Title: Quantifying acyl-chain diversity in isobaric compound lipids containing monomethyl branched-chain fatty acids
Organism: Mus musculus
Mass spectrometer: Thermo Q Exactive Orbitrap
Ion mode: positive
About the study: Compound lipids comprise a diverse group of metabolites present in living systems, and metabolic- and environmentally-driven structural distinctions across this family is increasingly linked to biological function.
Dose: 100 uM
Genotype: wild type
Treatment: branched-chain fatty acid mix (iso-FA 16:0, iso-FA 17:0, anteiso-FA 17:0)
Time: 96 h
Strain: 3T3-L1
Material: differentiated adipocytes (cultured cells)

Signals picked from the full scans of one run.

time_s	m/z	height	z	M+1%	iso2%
161	646.9556	1.6e6	-	-	-
161	613.4285	1.5e6	-	-	-
161	653.7042	1.5e6	-	-	-
161	888.1125	1.5e6	-	-	-
161	604.4260	1.5e6	-	-	-
161	855.5913	1.5e6	3	107	-
161	850.9197	1.5e6	3	118	-
161	764.0303	1.5e6	2	122	-
161	620.9322	1.5e6	-	-	-
161	537.3788	1.5e6	-	-	-
161	635.4423	1.5e6	-	-	-
161	628.1872	1.5e6	-	-	-
161	606.4251	1.4e6	-	-	-
161	808.5602	1.4e6	-	-	-
161	953.6574	1.4e6	-	-	-
161	580.6569	1.4e6	-	-	-
161	578.4040	1.4e6	-	-	-
161	837.0771	1.4e6	-	-	-
161	587.9108	1.4e6	-	-	-
161	961.1622	1.4e6	-	-	-
161	860.5916	1.4e6	-	-	-
161	785.5413	1.4e6	2	97	-
161	706.4935	1.4e6	-	-	-
161	661.9617	1.3e6	2	127	-
161	650.2009	1.3e6	-	-	-
161	624.6843	1.3e6	-	-	-
161	646.6978	1.3e6	-	-	-
161	671.9657	1.3e6	-	-	-
161	668.2146	1.3e6	-	-	-
161	563.7286	1.3e6	-	-	-
161	593.4133	1.3e6	-	-	-
161	675.7177	1.3e6	-	-	-
161	875.2680	1.2e6	-	-	-
161	679.4697	1.2e6	-	-	-
161	605.9246	1.2e6	-	-	-
161	632.1878	1.1e6	-	-	-
161	869.9334	1.1e6	3	109	-
161	577.1539	1.0e6	-	-	-
161	608.0894	9.4e5	-	-	-
161	577.4014	8.7e5	-	-	-
